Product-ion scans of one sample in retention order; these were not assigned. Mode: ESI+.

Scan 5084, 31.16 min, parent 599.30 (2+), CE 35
50-100%: 476.17,575.20,704.41
10-50%: 448.23,450.77,477.23,486.29,576.26,581.29,587.32,590.08,900.43,961.49,1032.44,1033.48
0-10%: 219.03,240.14,377.15,385.35,458.45,481.45,484.34,517.03,547.14,605.39,606.23,705.49,962.49

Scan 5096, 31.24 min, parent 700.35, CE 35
50-100%: 512.27
10-50%: 344.17,682.30
0-10%: 535.40,553.18

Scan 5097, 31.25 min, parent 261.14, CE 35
50-100%: 243.05

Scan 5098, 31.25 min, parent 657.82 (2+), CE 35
50-100%: 513.41,554.89,563.93,639.93,1100.43
10-50%: 215.02,627.07,645.26,648.74,670.43,1025.47,1026.45,1101.42
0-10%: 272.19,599.41,631.32,671.48,799.48,811.58,830.20,971.38,1082.58,1126.59

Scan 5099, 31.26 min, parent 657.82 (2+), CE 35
50-100%: 513.50,564.01,640.03,1100.52
10-50%: 215.02,554.84,555.44,627.14,645.19,649.04,670.45,671.48,1025.49,1026.46,1101.51
0-10%: 271.92,456.25,514.42,581.77,599.41,618.49,640.88,646.20,799.35,800.53,830.17,1102.57

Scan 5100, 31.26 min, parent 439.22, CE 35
50-100%: 260.11,277.23,403.24
10-50%: 147.00,217.09,235.13,301.16,302.15,319.16,343.23,344.17,367.27,385.21,404.20,421.24,422.29
0-10%: 205.12,218.09,221.12,257.24,261.19,349.15,355.25,373.37,420.31

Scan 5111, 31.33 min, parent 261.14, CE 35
50-100%: 243.06

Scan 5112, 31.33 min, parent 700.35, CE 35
50-100%: 512.22
10-50%: 344.18,682.28
0-10%: 535.34,553.28

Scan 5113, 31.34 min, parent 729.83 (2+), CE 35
50-100%: 431.19,607.07,673.43,721.04,1028.40
10-50%: 244.01,519.64,559.49,573.79,582.41,607.92,616.09,638.79,642.45,647.64,656.22,674.40,712.44,786.22,787.23,792.39,810.41,900.33,901.38,939.49,955.35,1011.37,1029.47

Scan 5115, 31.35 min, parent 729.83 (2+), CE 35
50-100%: 431.23,607.22,673.41,721.12,1028.43
10-50%: 520.13,533.65,559.38,583.03,608.11,616.00,639.08,642.31,647.23,648.07,656.31,663.47,664.67,712.33,721.93,786.35,792.49,810.48,900.30,939.54,955.48,1011.49,1029.43

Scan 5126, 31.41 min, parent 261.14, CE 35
50-100%: 243.07

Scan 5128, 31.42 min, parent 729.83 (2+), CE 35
50-100%: 673.40,721.10,1028.41
10-50%: 244.08,431.26,520.29,533.66,559.29,574.01,582.48,606.87,607.48,615.96,642.32,647.41,648.04,656.55,711.99,786.22,792.50,810.49,900.38,939.53,955.51,956.46,1011.46,1029.45,1102.36

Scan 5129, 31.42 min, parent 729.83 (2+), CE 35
50-100%: 431.30,607.12,616.04,647.75,673.52,721.14,1028.39,1029.44
10-50%: 357.06,520.18,533.53,559.40,582.53,591.03,600.07,607.97,642.64,648.44,656.50,721.91,786.37,792.44,810.38,900.33,939.50,955.48,956.60,1011.48

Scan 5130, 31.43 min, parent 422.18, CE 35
50-100%: 404.03
10-50%: 279.32,365.43,386.05,412.89
0-10%: 222.72,265.04,306.57,315.87,322.33,333.86,356.16,368.17,413.82

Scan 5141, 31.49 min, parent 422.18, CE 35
50-100%: 279.35,365.40,404.02
10-50%: 367.96,385.44,386.08
0-10%: 222.69,265.22,301.15,304.22,306.93,315.65,322.23,347.99,350.11,356.26,404.68,405.35,412.99

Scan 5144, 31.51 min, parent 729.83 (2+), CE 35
50-100%: 607.02,1028.35
10-50%: 244.11,357.17,431.25,520.24,525.34,533.75,582.47,591.76,599.98,615.90,624.99,642.48,647.20,647.98,673.32,711.38,712.31,720.83,721.65,786.36,810.39,900.23,937.68,939.53,955.50,1029.43

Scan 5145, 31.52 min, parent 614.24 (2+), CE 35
50-100%: 452.22
10-50%: 272.11,284.11,290.10,434.24,596.23
0-10%: 254.14,475.16,595.55,605.05

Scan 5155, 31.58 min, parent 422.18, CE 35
50-100%: 365.47,404.03
10-50%: 279.24,279.94,385.97
0-10%: 222.63,246.99,259.21,265.09,304.30,306.89,315.90,322.16,356.11,366.43,368.02,377.19,405.14,413.17

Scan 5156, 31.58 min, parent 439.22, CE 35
50-100%: 260.16,277.20,403.23
10-50%: 146.99,217.13,235.13,301.18,302.22,319.21,343.20,344.17,367.19,385.32,404.26,421.23,422.32
0-10%: 205.10,218.04,221.17,257.09,261.17,349.31,355.35,373.22,420.63,429.76

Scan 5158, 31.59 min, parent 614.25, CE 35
50-100%: 452.10
10-50%: 272.09,284.06,290.10,434.20,596.20
0-10%: 248.02,253.98,446.12,475.26

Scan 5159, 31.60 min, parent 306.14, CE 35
50-100%: 289.08
10-50%: 288.09
0-10%: 133.00,158.98

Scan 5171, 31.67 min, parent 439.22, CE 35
50-100%: 260.10,277.23,403.20
10-50%: 146.94,217.08,218.06,235.15,301.17,302.21,319.21,343.17,344.17,367.16,404.19,421.18,422.23
0-10%: 155.89,162.04,205.11,221.07,257.15,261.11,349.29,355.30,373.19,385.23

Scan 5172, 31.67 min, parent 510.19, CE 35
50-100%: 466.14
10-50%: 363.18,448.08
0-10%: 380.97,388.47,492.23,501.24

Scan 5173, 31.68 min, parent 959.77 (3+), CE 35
50-100%: 877.59,948.22
10-50%: 535.34,664.43,763.44,786.14,878.53,919.61,925.54,928.11,935.20,937.11,939.25,942.29,1001.23,1005.50,1006.52,1028.46,1058.04,1106.52,1107.59,1115.50,1172.27,1207.57,1208.55,1308.54,1324.41
0-10%: 1323.50

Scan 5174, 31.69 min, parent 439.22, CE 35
50-100%: 261.11,277.14,278.22,344.23,345.12,404.29
10-50%: 146.93,217.06,218.14,235.13,236.15,260.11,302.19,303.15,319.17,320.23,343.30,350.25,368.22,386.24,403.37,405.24,422.27,423.23
0-10%: 204.81,258.24,262.15,421.43

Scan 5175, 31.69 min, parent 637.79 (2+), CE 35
50-100%: 617.34,658.20,888.35
10-50%: 387.25,584.29,587.14,593.42,619.52,620.42,628.78,688.27,759.29,1017.24
0-10%: 258.03,468.98,505.29,508.55,516.09,573.22,650.52,760.68,771.28,823.55,846.45,870.18,975.36,999.35

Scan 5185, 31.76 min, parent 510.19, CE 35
50-100%: 466.12
10-50%: 363.20,388.43,448.09
0-10%: 226.13,381.06,426.18,492.26,501.22,502.00

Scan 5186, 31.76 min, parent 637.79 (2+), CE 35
50-100%: 617.27,658.23,888.33
10-50%: 387.24,516.17,584.29,587.29,593.29,619.13,620.49,628.88,688.36,759.31,1017.41
0-10%: 258.17,545.76,571.64,579.62,580.43,581.62,613.32,619.81,640.05,757.31,800.70,846.44,870.43,999.35

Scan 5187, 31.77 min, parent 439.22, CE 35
50-100%: 261.10,277.17,278.13,345.24,404.20
10-50%: 218.10,235.09,236.15,260.16,302.18,303.25,319.13,320.13,343.31,344.23,368.30,386.25,405.24,422.23,423.26
0-10%: 147.00,148.06,198.17,205.03,217.07,219.16,301.40,406.81

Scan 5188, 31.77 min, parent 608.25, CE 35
50-100%: 590.23
10-50%: 283.14,572.16,589.54
0-10%: 265.19,308.10,542.05,554.15,599.07

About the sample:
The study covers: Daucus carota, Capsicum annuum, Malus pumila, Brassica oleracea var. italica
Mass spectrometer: LTQ-FT (Thermo Fisher Scientific)
Sample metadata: isolate: KDRI2022_SE62_KP009; organism: Capsicum annuum; tissue: fruit
Study: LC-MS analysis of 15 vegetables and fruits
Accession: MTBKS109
